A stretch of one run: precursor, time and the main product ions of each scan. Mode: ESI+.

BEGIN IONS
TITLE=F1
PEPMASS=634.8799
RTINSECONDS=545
47.9715 20
102.1283 20
108.0818 33
109.1063 21
123.1018 20
158.9660 100
163.1477 20
184.8946 22
194.8878 22
208.9241 21
226.9536 83
275.1509 20
283.2686 67
305.3455 26
309.2880 20
314.2253 26
327.1842 24
349.1186 22
357.2838 30
415.2479 20
569.3850 31
595.5084 21
END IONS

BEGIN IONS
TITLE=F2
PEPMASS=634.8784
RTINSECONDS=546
90.9777 18
107.9679 16
108.0813 30
122.0965 19
158.9652 32
216.1397 17
226.9522 100
230.9327 15
231.0253 22
281.2621 19
313.1852 15
375.2491 19
386.2001 17
400.9468 23
456.0634 17
532.0161 23
563.3785 19
590.4531 21
592.4811 18
593.4456 20
595.4673 21
632.5715 16
END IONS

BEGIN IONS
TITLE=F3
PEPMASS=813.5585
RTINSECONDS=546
115.0753 62
122.0958 66
149.1199 58
158.9631 59
226.9532 63
242.2001 54
250.1912 65
313.1782 57
362.9298 100
378.2004 53
431.2774 63
435.3084 63
459.8668 70
494.3084 65
500.8078 56
538.3978 59
561.8632 66
668.7553 54
794.5252 57
798.8733 54
810.2089 87
813.5482 72
END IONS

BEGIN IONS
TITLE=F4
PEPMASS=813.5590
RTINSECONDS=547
103.0817 25
122.0956 31
135.0024 36
148.1125 24
151.1202 25
216.9214 25
226.9480 21
265.9527 23
322.8492 24
347.9215 25
362.9282 25
366.2356 24
397.2685 25
404.8374 22
513.2072 23
536.3210 22
540.2923 22
740.0206 24
740.5513 23
754.3121 23
758.5433 22
813.5547 100
END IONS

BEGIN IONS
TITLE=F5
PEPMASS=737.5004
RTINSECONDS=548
127.1130 30
157.0808 32
190.1241 30
201.1581 35
228.2125 27
250.2382 27
353.1906 25
385.9377 25
400.7990 29
407.2959 35
428.7841 31
436.9122 28
469.7998 27
497.2948 26
519.3032 28
527.1332 28
537.2802 26
551.3120 27
694.8625 26
735.1451 28
735.5067 76
737.5015 100
END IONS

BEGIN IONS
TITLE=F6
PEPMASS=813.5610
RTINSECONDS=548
106.9548 24
116.0723 22
148.1177 28
151.1267 27
158.9647 45
226.9552 43
252.1909 22
253.2033 21
264.8914 24
274.1049 21
339.0213 22
367.2495 23
409.2061 24
505.2891 28
511.7474 24
575.3359 21
582.3716 23
610.3982 28
656.7550 21
693.6512 24
811.5228 28
813.5600 100
END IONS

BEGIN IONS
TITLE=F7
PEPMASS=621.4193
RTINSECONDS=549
147.0201 18
156.9436 20
157.0908 17
158.9583 23
184.8889 31
221.0891 19
240.9563 31
242.9543 18
251.0480 18
280.9015 17
311.2823 20
313.1814 33
340.3641 17
365.8967 17
375.3220 18
488.3523 21
534.5849 19
577.3235 18
577.4622 19
619.3970 31
619.4381 19
621.4115 100
END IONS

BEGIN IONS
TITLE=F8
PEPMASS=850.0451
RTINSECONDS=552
175.1879 18
185.1137 21
186.1469 21
190.1215 15
190.1407 20
192.9752 19
195.9950 17
267.0143 15
302.9571 15
303.9209 22
305.7244 23
311.2966 17
398.9725 16
400.2656 16
451.9478 29
468.3691 16
543.9722 17
675.9918 17
734.8328 16
807.7407 15
808.0076 100
808.9972 19
END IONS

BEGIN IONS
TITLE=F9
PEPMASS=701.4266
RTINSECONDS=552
114.9857 42
143.0632 44
158.9630 67
176.1059 45
184.9919 44
226.9486 44
252.8805 43
302.1436 51
313.8688 49
369.1861 49
435.2253 51
482.9666 42
504.2520 41
537.2484 42
629.3168 44
646.3563 48
660.5200 54
693.6675 54
698.4510 51
698.9892 83
699.5139 48
701.4217 100
END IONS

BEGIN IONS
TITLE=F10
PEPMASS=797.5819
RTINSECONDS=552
106.9487 42
122.1034 36
134.0926 34
137.1128 41
157.0984 33
195.9588 28
205.1296 29
228.1195 40
301.1446 75
306.8892 33
341.3047 29
378.8315 41
490.2545 31
505.8622 33
523.7531 29
599.4484 38
605.8685 45
641.6994 33
793.5324 33
795.3612 33
795.5490 50
797.5845 100
END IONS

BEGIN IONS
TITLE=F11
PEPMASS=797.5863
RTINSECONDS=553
226.9425 37
278.9136 27
313.1779 27
325.2641 32
327.0685 27
392.7751 25
429.2789 27
432.8119 24
457.3177 23
474.2755 32
581.9044 22
592.9411 26
624.2839 29
685.4472 23
691.9227 30
691.9593 24
693.4365 24
702.6544 28
775.5262 37
795.4169 26
795.5283 26
797.5825 100
END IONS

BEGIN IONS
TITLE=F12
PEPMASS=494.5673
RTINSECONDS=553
161.8687 17
184.8889 28
185.1299 22
185.8400 20
192.1769 22
197.1250 28
227.0835 27
230.1590 26
270.3163 26
272.2070 25
284.9959 14
311.6828 34
312.7906 34
318.7925 15
336.7970 20
382.8046 17
453.3257 18
464.3631 18
467.5251 25
472.2578 27
489.8974 19
494.5620 100
END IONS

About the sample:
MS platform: maXis
Run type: standard
Extract: methanol
Dose: 10 µM
Study: NIH Pharmacologically Active Library
Accession: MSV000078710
